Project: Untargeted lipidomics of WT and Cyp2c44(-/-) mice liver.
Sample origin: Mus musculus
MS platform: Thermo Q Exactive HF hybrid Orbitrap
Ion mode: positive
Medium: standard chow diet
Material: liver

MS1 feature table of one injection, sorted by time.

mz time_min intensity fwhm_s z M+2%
362.2172 5.78 2.3e6 60 - -
662.4037 5.78 2.0e6 8 1 -
654.4356 5.78 1.8e6 4 - -
692.4152 5.78 1.3e6 6 - -
315.2532 5.78 9.9e5 5 - -
438.2978 5.80 6.8e6 5 1 -
672.4247 5.80 5.4e6 6 1 -
318.1912 5.80 2.5e6 60 - -
468.3084 5.80 2.4e6 8 1 -
420.3831 5.80 1.2e6 4 - -
482.4205 5.82 2.1e6 6 1 -
412.3780 5.82 9.3e5 13 - -
594.3416 5.82 8.8e5 9 - -
604.3617 5.84 5.3e6 5 1 -
341.3051 5.84 1.7e6 6 - -
716.4509 5.84 1.3e6 9 - -
438.3791 5.84 9.5e5 8 - -
738.4935 5.85 3.2e6 5 1 -
606.3411 5.85 1.9e6 7 1 -
815.5285 5.85 1.9e6 8 - -
684.4251 5.85 1.8e6 6 - -
409.3676 5.85 1.3e6 9 - -
650.4230 5.85 1.3e6 6 - -
636.4266 5.87 8.6e6 6 1 9
442.3888 5.87 3.1e6 8 1 -
339.3259 5.87 2.6e6 5 - -
313.2738 5.87 2.4e6 11 1 -
356.3524 5.87 2.4e6 5 - -
664.4192 5.87 1.5e6 8 1 -
592.3619 5.87 1.3e6 5 - -
861.4971 5.87 1.1e6 5 1 -
426.3566 5.87 1.1e6 6 - -
530.3579 5.89 5.8e6 4 - -
312.3627 5.89 3.1e6 5 - -
616.3621 5.89 2.6e6 5 1 -
346.2775 5.89 2.4e6 5 - -
330.3004 5.89 1.5e6 17 - -
452.4212 5.89 1.4e6 4 - -
425.3627 5.89 1.3e6 6 - -
530.4414 5.89 1.0e6 17 1 -
798.4931 5.89 9.4e5 5 - -
748.4776 5.90 7.1e6 7 1 17
439.3782 5.90 3.9e6 6 1 -
440.3137 5.90 3.3e6 5 1 -
716.3995 5.90 2.9e6 9 1 -
251.0468 5.90 2.7e6 10 - -
378.2121 5.90 2.7e6 60 - -
770.4606 5.90 2.6e6 5 1 -
334.1861 5.90 2.4e6 58 - -
300.2536 5.90 2.3e6 4 - -
610.3351 5.90 2.2e6 9 1 -
461.3606 5.90 2.2e6 5 - -
512.4305 5.90 2.0e6 21 1 -
699.3721 5.90 2.0e6 8 1 -
606.3774 5.90 1.9e6 8 1 -
806.5560 5.90 1.8e6 5 1 -
476.3159 5.90 1.8e6 4 - -
556.3983 5.90 1.7e6 5 - -
656.3939 5.90 1.6e6 4 - -
486.4150 5.90 1.5e6 15 1 -
892.5328 5.90 1.4e6 8 1 -
694.4648 5.90 1.3e6 8 1 -
260.1493 5.90 9.2e5 61 - -
358.3682 5.92 3.8e6 5 - -
536.3707 5.92 2.6e6 6 1 -
336.2018 5.92 1.5e6 53 - -
608.3928 5.92 1.5e6 8 1 -
380.2280 5.92 9.3e5 52 - -
408.2931 5.93 5.7e6 6 1 -
934.5310 5.93 2.0e6 38 1 -
464.3135 5.93 1.1e6 6 - -
320.2068 5.93 9.2e5 60 - -
393.3727 5.95 4.8e6 4 1 -
285.2214 5.95 4.5e6 6 1 -
411.3832 5.95 2.8e6 4 - -
552.3656 5.95 1.8e6 4 - -
630.3775 5.95 1.5e6 6 - -
391.2032 5.97 9.5e6 10 1 -
408.2302 5.97 3.6e6 11 1 -
686.4398 5.97 3.0e6 4 - -
662.4379 5.97 2.8e6 11 1 19
860.5319 5.97 2.2e6 23 1 -
624.3510 5.97 1.4e6 6 - -
350.3263 5.97 1.0e6 12 - -
317.2474 5.97 9.5e5 8 - -
495.4624 5.98 3.7e6 4 1 -
536.3339 5.98 2.7e6 4 - -
574.4038 5.98 2.5e6 4 - -
634.4268 5.98 1.8e6 4 - -
620.7061 5.98 1.3e6 8 - -
438.3789 5.98 1.0e6 4 - -
658.3653 6.00 8.5e6 4 1 14
678.4635 6.00 1.7e6 5 - -
814.4412 6.00 1.3e6 10 - -
616.6045 6.00 1.0e6 8 - -
624.2509 6.00 1.0e6 8 - -
351.3256 6.02 6.2e6 7 1 -
466.3289 6.02 1.3e6 4 - -
616.5737 6.02 1.2e6 9 - -
624.2826 6.02 1.1e6 8 - -
782.4847 6.02 9.0e5 5 - -
892.4836 6.02 8.9e5 27 - -
706.4297 6.04 2.5e6 10 1 -
513.3179 6.04 1.6e6 4 - -
680.4145 6.04 1.4e6 5 - -
670.4095 6.04 9.5e5 5 - -
744.4821 6.04 9.4e5 6 - -
656.3933 6.04 9.2e5 13 - -
732.4815 6.04 8.7e5 11 - -
510.3187 6.05 1.3e6 6 - -
426.3937 6.07 7.5e6 6 1 -
694.4302 6.07 1.9e6 5 1 -
468.4404 6.07 1.2e6 11 - -
668.4092 6.09 4.5e6 5 1 -
874.5956 6.10 7.7e6 3 1 -
708.4211 6.10 6.2e6 2 1 -
440.3724 6.10 3.9e6 4 - -
300.2897 6.10 3.4e6 5 - -
644.3938 6.10 3.3e6 4 - -
526.4463 6.10 2.1e6 11 1 -
438.3931 6.10 1.8e6 4 - -
410.3735 6.10 1.3e6 4 - -
828.5029 6.12 6.8e6 5 1 29
346.2741 6.12 6.8e6 5 1 -
676.4558 6.12 6.6e6 5 1 29
396.3947 6.12 6.2e6 7 1 -
636.4055 6.12 4.1e6 4 1 -
850.4850 6.12 2.2e6 4 1 -
758.4616 6.12 2.2e6 5 1 -
896.5678 6.12 2.2e6 14 1 -
734.4818 6.12 1.9e6 4 - -
778.4884 6.12 1.8e6 4 1 -
802.5247 6.12 1.8e6 6 1 -
994.5503 6.12 1.8e6 13 1 -
764.4735 6.12 1.5e6 5 - -
708.4800 6.12 1.3e6 3 - -
714.4347 6.12 1.2e6 6 - -
728.4126 6.12 1.2e6 4 - -
674.4030 6.12 1.1e6 4 - -
718.3973 6.12 1.1e6 3 - -
786.4590 6.12 1.1e6 5 - -
491.3698 6.12 1.0e6 6 - -
776.4729 6.12 1.0e6 6 - -
730.4289 6.12 9.8e5 8 - -
786.5268 6.12 9.5e5 9 - -
928.5570 6.12 9.5e5 20 1 -
455.2242 6.12 9.0e5 3 - -
652.4371 6.13 9.2e6 5 1 10
854.5568 6.13 8.9e6 11 1 -
868.5347 6.13 8.8e6 6 1 -
892.5325 6.13 6.7e6 5 1 -
852.5411 6.13 6.3e6 10 1 -
812.5084 6.13 5.8e6 5 1 -
814.5233 6.13 5.5e6 5 1 -
902.5410 6.13 5.2e6 5 1 23
844.5363 6.13 5.1e6 10 1 -
886.5460 6.13 4.5e6 7 1 -
664.4186 6.13 4.3e6 4 1 -
894.5479 6.13 4.1e6 5 1 -
884.5299 6.13 3.9e6 7 1 -
862.5469 6.13 3.8e6 29 1 -
454.3880 6.13 3.7e6 4 1 -
772.4777 6.13 3.7e6 6 1 23
650.4047 6.13 3.6e6 3 1 -
732.4457 6.13 3.2e6 4 1 -
381.2974 6.13 3.1e6 3 - -
812.5463 6.13 2.8e6 10 1 -
422.4103 6.13 2.8e6 9 1 -
746.4615 6.13 2.7e6 5 1 -
836.5059 6.13 2.7e6 5 1 -
678.4348 6.13 2.5e6 5 1 -
660.4241 6.13 2.5e6 4 - -
866.5191 6.13 2.4e6 5 1 -
430.3900 6.13 2.3e6 4 - -
662.4040 6.13 2.2e6 4 - -
826.4869 6.13 2.2e6 8 1 -
924.5228 6.13 1.9e6 4 1 -
826.5254 6.13 1.8e6 6 1 -
910.5391 6.13 1.8e6 7 1 -
908.5278 6.13 1.8e6 5 1 -
690.4343 6.13 1.6e6 5 - -
770.4607 6.13 1.6e6 5 1 -
690.3981 6.13 1.5e6 5 - -
688.4187 6.13 1.5e6 7 - -
834.4901 6.13 1.4e6 5 1 -
676.3833 6.13 1.3e6 6 - -
850.5265 6.13 1.3e6 5 1 -
720.4480 6.13 1.3e6 6 - -
966.5182 6.13 1.3e6 13 1 -
806.5193 6.13 1.3e6 8 1 -
900.5237 6.13 1.3e6 7 1 -
518.3217 6.13 1.3e6 4 - -
672.3874 6.13 1.3e6 4 - -
700.4180 6.13 1.3e6 4 - -
912.5633 6.13 1.3e6 15 1 -
854.5192 6.13 1.3e6 10 - -
754.4278 6.13 1.3e6 3 - -
852.4989 6.13 1.2e6 5 - -
882.5152 6.13 1.1e6 4 1 -
768.4421 6.13 1.0e6 4 - -
556.4583 6.13 9.6e5 47 - -
397.1828 6.13 9.3e5 4 - -
906.5103 6.13 9.2e5 4 - -
718.4308 6.13 9.2e5 11 - -
704.4137 6.13 9.0e5 7 - -
202.2163 6.14 4.6e6 50 - -
444.4045 6.14 4.1e6 9 1 -
466.3883 6.14 3.8e6 3 - -
876.5365 6.14 3.6e6 6 1 -
676.4198 6.14 1.9e6 6 - -
874.5218 6.14 1.8e6 4 - -
284.2584 6.14 1.6e6 3 - -
303.2320 6.14 1.3e6 6 - -
834.5278 6.14 1.1e6 6 - -
634.3913 6.14 1.1e6 4 - -
890.5163 6.14 1.1e6 4 1 -
684.3842 6.14 9.2e5 4 - -
349.2738 6.16 6.4e6 4 1 -
381.3361 6.16 2.2e6 6 - -
760.4766 6.16 1.6e6 7 1 -
646.3742 6.16 1.2e6 4 - -
324.3627 6.16 1.0e6 4 - -
550.3864 6.18 4.4e6 5 1 -
554.1762 6.18 2.3e6 4 - -
542.4775 6.18 1.9e6 7 1 -
710.4338 6.18 1.5e6 8 - -
652.3854 6.18 1.4e6 5 - -
638.4035 6.19 6.5e6 5 1 -
624.3875 6.19 5.3e6 5 1 -
878.5435 6.19 3.2e6 13 1 -
458.3838 6.19 1.9e6 12 1 -
451.3772 6.19 9.8e5 5 - -
698.4404 6.20 8.8e6 4 1 -
347.2945 6.20 5.5e6 4 1 -
658.3661 6.20 3.8e6 6 1 -
620.4698 6.20 2.4e6 5 - -
620.4578 6.20 2.2e6 5 - -
702.4351 6.20 2.1e6 7 1 -
329.2839 6.20 1.7e6 4 - -
500.4301 6.20 1.5e6 15 - -
285.2213 6.22 2.7e6 8 1 -
620.3506 6.22 2.2e6 5 - -
632.4117 6.22 1.6e6 6 1 -
620.4877 6.22 9.6e5 4 - -
716.4507 6.24 5.0e6 6 1 -
566.3823 6.24 3.9e6 4 - -
326.3054 6.24 2.6e6 6 - -
341.3050 6.24 2.0e6 5 - -
692.4503 6.24 1.9e6 13 - -
849.5693 6.24 1.5e6 12 - -
722.4612 6.24 1.1e6 11 - -
496.4368 6.24 9.8e5 8 - -
458.4204 6.24 9.0e5 7 - -
808.5711 6.25 6.0e6 6 1 14
472.3995 6.25 5.0e6 4 1 -
421.3674 6.25 2.8e6 7 1 -
442.3887 6.25 2.4e6 6 1 -
436.3551 6.25 2.2e6 4 - -
383.3515 6.25 1.8e6 4 - -
496.3763 6.25 1.3e6 4 - -
696.4465 6.27 9.3e6 5 1 -
790.5240 6.27 8.6e6 4 1 12
710.4608 6.27 6.3e6 4 1 -
700.4558 6.27 6.1e6 5 1 -
1005.6882 6.27 3.0e6 4 - -
524.2962 6.27 3.0e6 3 - -
582.3388 6.27 2.0e6 4 - -
1131.7549 6.29 3.3e6 4 1 -
521.3916 6.29 3.3e6 7 - -
875.5141 6.29 2.6e6 8 - -
261.9290 6.31 9.3e5 4 - -
440.4091 6.32 7.1e6 7 1 -
524.1490 6.32 5.0e6 6 - -
706.5028 6.32 4.2e6 4 1 -
423.3825 6.32 3.2e6 7 1 -
1069.7143 6.32 3.1e6 4 1 -
524.6032 6.32 2.8e6 7 - -
1145.7718 6.34 4.3e6 4 - -
468.4037 6.34 3.6e6 5 1 -
422.3989 6.34 1.5e6 4 - -
506.3594 6.34 1.1e6 5 - -
725.5806 6.34 1.1e6 3 - -
472.3995 6.35 4.3e6 4 - -
838.5219 6.35 4.3e6 4 1 -
718.3987 6.35 3.6e6 5 1 -
507.4620 6.35 3.6e6 4 - -
630.3745 6.35 3.4e6 4 - -
660.4236 6.35 3.1e6 4 1 -
1073.7489 6.35 2.3e6 3 - -
498.4141 6.35 2.2e6 5 1 -
660.3629 6.35 2.1e6 4 - -
598.3507 6.35 2.0e6 3 - -
850.5237 6.35 1.8e6 4 - -
682.4054 6.35 1.8e6 3 - -
322.2741 6.35 1.7e6 4 - -
760.4753 6.35 1.6e6 5 1 -
842.5205 6.35 1.5e6 6 1 -
822.5518 6.35 1.2e6 8 1 -
688.4175 6.35 8.9e5 3 - -
868.5346 6.37 6.1e6 5 1 -
758.4592 6.37 4.6e6 3 1 -
680.4508 6.37 3.0e6 6 1 -
704.4497 6.37 2.1e6 5 - -
702.4718 6.37 2.0e6 4 1 -
690.4336 6.37 1.9e6 4 - -
424.3415 6.37 1.8e6 4 - -
455.4092 6.37 9.5e5 5 - -
674.4040 6.37 9.3e5 5 - -
736.4772 6.38 8.0e6 5 1 26
654.3993 6.38 5.0e6 4 1 -
668.4145 6.38 3.6e6 4 1 -
618.3775 6.38 1.6e6 3 - -
514.4456 6.38 1.5e6 16 1 -
877.5403 6.38 1.4e6 4 - -
604.3614 6.38 1.3e6 6 - -
451.3775 6.38 1.2e6 6 - -
437.3980 6.38 9.5e5 4 - -
712.4560 6.40 6.3e6 4 1 -
770.5344 6.40 3.1e6 6 1 -
592.3605 6.40 1.9e6 4 - -
748.4788 6.40 1.7e6 6 - -
1005.6892 6.40 1.3e6 4 1 -
532.3364 6.40 1.3e6 6 - -
510.3552 6.41 5.6e6 4 1 -
470.4204 6.41 3.3e6 9 1 -
453.3934 6.41 3.0e6 9 1 -
1047.6631 6.41 1.4e6 6 - -
1444.9556 6.42 5.6e6 4 1 29
464.3132 6.42 2.5e6 5 - -
1061.6032 6.42 1.6e6 5 1 -
386.3632 6.42 9.1e5 5 - -
774.4926 6.44 8.7e6 5 1 12
664.4553 6.44 5.3e6 5 1 -
552.4028 6.44 1.2e6 4 - -
786.4927 6.46 2.2e6 8 1 -
442.3520 6.46 1.7e6 4 - -
510.4513 6.46 1.3e6 7 - -
508.3394 6.47 7.1e6 5 1 -
672.3861 6.47 3.5e6 3 - -
874.5217 6.47 2.8e6 9 - -
660.4748 6.47 2.5e6 3 - -
546.3524 6.49 7.2e6 6 1 -
504.3054 6.49 6.4e6 5 1 -
638.4040 6.49 5.8e6 4 1 -
658.4069 6.49 5.3e6 6 1 -
678.4713 6.49 4.8e6 7 1 -
810.5288 6.49 4.2e6 6 1 -
481.2475 6.49 3.7e6 3 - -
686.4026 6.49 3.6e6 5 - -
875.5152 6.49 3.6e6 4 - -
820.5102 6.49 3.0e6 5 1 -
393.2613 6.49 2.3e6 3 - -
860.5407 6.49 2.0e6 7 1 -
710.4357 6.49 1.3e6 4 - -
866.5182 6.49 1.1e6 9 - -
900.5232 6.49 1.1e6 8 1 -
388.3054 6.49 1.0e6 3 - -
895.5532 6.49 9.2e5 9 - -
684.4246 6.49 8.9e5 4 - -
836.5450 6.50 9.5e6 7 1 -
580.3611 6.50 9.3e6 7 1 -
878.5492 6.50 8.4e6 8 1 -
694.4667 6.50 8.0e6 4 1 -
826.5249 6.50 6.4e6 6 1 -
666.4714 6.50 5.8e6 3 1 -
880.5724 6.50 5.7e6 5 1 -
862.5575 6.50 5.6e6 4 1 27
898.5824 6.50 5.6e6 6 1 -
802.5245 6.50 5.3e6 3 1 -
848.5660 6.50 5.1e6 5 1 19
463.3028 6.50 5.0e6 4 - -
896.5671 6.50 4.9e6 6 1 -
644.3926 6.50 4.8e6 5 1 -
844.5357 6.50 4.7e6 6 - -
550.3864 6.50 4.7e6 3 - -
902.5406 6.50 4.3e6 14 1 -
750.4931 6.50 4.2e6 4 1 36
790.5237 6.50 3.6e6 4 1 -
576.4029 6.50 3.6e6 3 1 -
714.4717 6.50 3.4e6 4 1 -
419.3495 6.50 3.3e6 4 - -
794.4981 6.50 3.3e6 6 1 -
612.3671 6.50 3.2e6 4 - -
496.3389 6.50 2.9e6 5 1 -
904.5558 6.50 2.8e6 6 1 -
437.2872 6.50 2.7e6 4 - -
716.4496 6.50 2.7e6 4 1 -
886.5446 6.50 2.5e6 12 - -
676.4186 6.50 2.4e6 4 - -
914.5770 6.50 2.4e6 14 1 -
760.4796 6.50 2.3e6 4 - -
481.3130 6.50 2.1e6 4 - -
414.3941 6.50 2.0e6 3 - -
930.5711 6.50 2.0e6 6 1 -
684.5460 6.50 1.9e6 4 - -
772.4763 6.50 1.8e6 6 - -
716.4128 6.50 1.8e6 4 - -
475.3755 6.50 1.7e6 4 - -
732.4825 6.50 1.7e6 9 - -
834.5296 6.50 1.6e6 5 1 -
